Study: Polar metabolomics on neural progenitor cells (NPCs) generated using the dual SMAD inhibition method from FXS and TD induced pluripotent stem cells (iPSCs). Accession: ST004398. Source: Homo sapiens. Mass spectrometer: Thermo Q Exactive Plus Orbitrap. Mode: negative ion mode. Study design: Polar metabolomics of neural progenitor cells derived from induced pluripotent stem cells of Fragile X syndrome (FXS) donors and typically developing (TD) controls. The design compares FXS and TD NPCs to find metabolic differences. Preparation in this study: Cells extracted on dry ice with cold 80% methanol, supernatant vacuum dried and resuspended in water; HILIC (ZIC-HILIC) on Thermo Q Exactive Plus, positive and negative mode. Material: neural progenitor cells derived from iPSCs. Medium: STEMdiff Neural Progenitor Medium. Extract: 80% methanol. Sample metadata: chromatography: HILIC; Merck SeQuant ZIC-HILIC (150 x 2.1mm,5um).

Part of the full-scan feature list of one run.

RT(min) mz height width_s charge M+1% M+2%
7.23 185.111 1.4e5 36 - - -
7.25 147.055 2.4e5 61 - - -
7.28 137.035 1.0e6 13 - - -
7.28 94.003 8.8e5 13 - - -
7.28 166.061 8.5e5 34 - - -
7.28 193.072 5.1e5 30 - - -
7.28 149.054 2.8e5 56 - - -
7.28 136.014 2.7e5 19 - - -
7.28 156.041 2.4e5 6 - - -
7.28 220.084 2.4e5 5 - - -
7.28 79.029 2.3e5 21 - - -
7.28 129.029 2.2e5 13 - - -
7.28 121.059 2.0e5 56 - - -
7.28 234.099 1.8e5 7 - - -
7.28 164.057 1.8e5 6 - - -
7.28 124.039 1.7e5 80 - - -
7.28 93.027 1.5e5 10 - - -
7.28 217.084 1.5e5 9 - - -
7.28 163.050 1.3e5 6 - - -
7.28 92.013 1.3e5 7 - - -
7.28 257.819 1.2e5 6 - - -
7.30 255.822 1.3e5 6 - - -
7.31 267.025 1.2e5 7 - - -
7.33 122.032 1.3e5 7 - - -
7.33 131.060 1.3e5 6 - - -
7.33 103.039 1.2e5 6 - - -
7.33 119.043 1.2e5 6 - - -
7.33 268.960 1.2e5 7 - - -
7.35 197.807 8.5e5 13 - - -
7.35 195.810 5.7e5 16 - - -
7.35 199.804 3.9e5 16 - - -
7.35 171.831 1.8e5 9 - - -
7.37 85.028 8.8e5 76 - - -
7.37 303.002 5.9e5 9 1 7 30
7.37 192.988 2.8e5 7 - - -
7.37 167.836 2.8e5 9 - - -
7.37 164.835 1.6e5 9 - - -
7.37 103.998 1.4e5 6 - - -
7.37 209.067 1.3e5 9 - - -
7.37 330.862 1.1e5 9 - - -
7.38 378.098 5.5e5 8 1 17 -
7.38 327.057 5.1e5 6 - - -
7.38 353.090 1.8e5 7 - - -
7.38 305.045 1.7e5 13 - - -
7.40 279.053 7.9e5 6 1 17 -
7.40 103.002 6.6e5 11 - - -
7.40 278.057 3.4e5 4 - - -
7.40 169.833 3.2e5 17 - - -
7.40 360.961 2.4e5 7 - - -
7.40 146.046 2.3e5 20 - - -
7.40 355.105 1.9e5 5 - - -
7.40 282.111 1.8e5 9 - - -
7.40 307.048 1.8e5 4 - - -
7.40 112.011 1.8e5 11 - - -
7.40 170.832 1.8e5 7 - - -
7.40 122.054 1.3e5 10 - - -
7.40 139.061 1.3e5 21 - - -
7.40 280.096 1.3e5 9 - - -
7.40 194.056 1.2e5 21 - - -
7.40 242.068 1.2e5 9 - - -
7.40 247.004 1.2e5 10 - - -
7.40 324.099 6.9e5 6 - - -
7.40 262.996 5.9e5 5 - - -
7.40 335.043 2.1e5 7 - - -
7.40 362.958 1.2e5 9 - - -
7.42 371.137 1.0e6 9 - - -
7.42 206.030 9.7e5 27 - - -
7.42 78.917 9.5e5 16 - - -
7.42 260.998 5.1e5 6 - - -
7.42 381.085 3.5e5 11 1 13 -
7.42 370.140 3.1e5 7 - - -
7.42 254.882 2.8e5 8 - - -
7.42 307.067 2.5e5 7 - - -
7.42 252.884 1.9e5 9 - - -
7.42 122.024 1.4e5 7 - - -
7.42 245.115 1.2e5 43 - - -
7.42 253.121 1.2e5 56 - - -
7.45 316.981 6.2e5 6 1 8 -
7.45 429.068 2.7e5 4 - - -
7.45 167.057 2.2e5 7 - - -
7.45 428.072 1.5e5 4 - - -
7.45 225.054 1.5e5 20 - - -
7.45 214.996 1.1e5 6 - - -
7.45 293.997 1.1e5 14 - - -
7.45 475.111 6.3e5 6 1 17 -
7.45 474.114 3.7e5 6 - - -
7.45 238.007 3.6e5 8 - - -
7.45 343.004 1.7e5 9 - - -
7.45 315.985 1.4e5 7 - - -
7.45 372.971 1.4e5 13 - - -
7.47 209.934 8.3e5 23 - - -
7.47 286.046 6.6e5 9 - - -
7.47 152.883 6.3e5 11 - - -
7.47 136.876 6.2e5 9 - - -
7.47 138.874 5.8e5 9 - - -
7.47 267.035 5.8e5 9 - - -
7.47 362.027 5.6e5 8 - - -
7.47 150.886 4.8e5 11 - - -
7.47 206.072 4.1e5 13 - - -
7.47 270.798 3.3e5 10 - - -
7.47 211.931 2.8e5 11 - - -
7.47 249.024 2.5e5 9 - - -
7.47 372.141 2.5e5 9 - - -
7.47 266.039 2.0e5 7 - - -
7.47 289.909 1.9e5 20 - - -
7.47 340.963 1.8e5 7 - - -
7.47 338.966 1.8e5 7 - - -
7.47 483.096 1.8e5 6 - - -
7.47 328.116 1.5e5 10 - - -
7.47 295.050 1.5e5 11 - - -
7.47 272.795 1.4e5 9 - - -
7.47 262.784 1.4e5 7 - - -
7.47 229.012 1.4e5 11 - - -
7.47 292.035 1.3e5 9 - - -
7.47 289.070 1.1e5 11 - - -
7.47 371.009 6.3e5 7 1 14 -
7.47 389.019 5.5e5 8 1 14 -
7.47 268.801 3.9e5 11 - - -
7.47 370.012 3.4e5 9 - - -
7.47 266.804 3.2e5 10 - - -
7.47 445.158 3.0e5 9 1 17 -
7.47 388.023 2.9e5 10 - - -
7.47 418.112 2.4e5 11 - - -
7.47 448.986 2.3e5 9 - - -
7.47 311.042 2.1e5 10 - - -
7.47 482.100 1.5e5 6 - - -
7.47 447.990 1.3e5 7 - - -
7.49 80.964 5.4e5 113 - - -
7.49 174.946 4.3e5 17 - - -
7.49 441.000 3.7e5 7 1 22 -
7.49 287.912 3.5e5 19 - - -
7.49 162.841 3.3e5 20 - - -
7.49 406.903 2.0e5 13 1 29 -
7.49 243.045 1.8e5 7 - - -
7.49 466.997 1.4e5 9 - - -
7.50 320.092 7.5e5 8 1 20 -
7.50 440.873 1.9e5 13 1 37 -
7.50 293.032 1.7e5 10 - - -
7.50 284.775 1.4e5 10 - - -
7.50 310.046 1.2e5 10 - - -
7.50 474.983 1.1e5 9 - - -
7.52 233.924 3.6e5 20 - - -
7.52 275.935 3.1e5 17 - - -
7.52 192.889 2.8e5 7 - - -
7.52 110.898 2.6e5 19 - - -
7.52 269.116 2.5e5 9 - - -
7.52 134.942 2.1e5 16 - - -
7.52 249.089 1.9e5 7 - - -
7.52 266.081 1.8e5 10 - - -
7.52 271.095 1.8e5 9 - - -
7.52 220.101 1.8e5 16 - - -
7.52 208.845 1.7e5 9 - - -
7.52 257.080 1.6e5 10 - - -
7.52 278.116 1.6e5 9 - - -
7.52 163.839 1.6e5 7 - - -
7.52 290.906 1.3e5 19 - - -
7.52 273.111 1.3e5 16 - - -
7.52 343.051 1.3e5 21 - - -
7.52 255.065 1.2e5 6 - - -
7.52 296.127 1.2e5 9 - - -
7.52 238.094 1.1e5 3 - - -
7.52 250.085 1.1e5 9 - - -
7.52 269.014 2.6e5 13 - - -
7.52 227.105 2.5e5 20 - - -
7.52 229.049 1.9e5 11 - - -
7.52 259.095 1.6e5 16 - - -
7.52 270.111 1.3e5 23 - - -
7.54 336.899 8.5e5 15 - - -
7.54 152.046 8.3e5 39 - - -
7.54 311.912 7.6e5 17 - - -
7.54 246.057 7.6e5 17 1 17 44
7.54 313.909 7.6e5 16 - - -
7.54 160.062 6.9e5 16 - - -
7.54 140.045 6.4e5 33 - - -
7.54 172.027 5.1e5 14 - - -
7.54 137.046 4.7e5 17 - - -
7.54 294.993 3.7e5 21 - - -
7.54 229.084 3.6e5 7 - - -
7.54 190.892 3.6e5 10 - - -
7.54 217.083 3.1e5 9 - - -
7.54 84.019 3.1e5 33 - - -
7.54 109.003 2.9e5 9 - - -
7.54 380.906 2.7e5 11 1 22 -
7.54 220.084 2.6e5 5 - - -
7.54 100.003 2.5e5 6 - - -
7.54 156.040 2.4e5 14 - - -
7.54 167.056 2.3e5 7 - - -
7.54 182.056 2.1e5 61 - - -
7.54 153.041 2.0e5 11 - - -
7.54 188.093 1.9e5 11 - - -
7.54 118.003 1.9e5 7 - - -
7.54 155.045 1.8e5 9 - - -
7.54 396.865 1.8e5 14 1 34 -
7.54 356.916 1.8e5 14 - - -
7.54 252.066 1.7e5 7 - - -
7.54 180.077 1.7e5 7 - - -
7.54 117.045 1.7e5 7 - - -
7.54 434.893 1.5e5 11 - - -
7.54 170.046 1.5e5 6 - - -
7.54 284.126 1.3e5 16 - - -
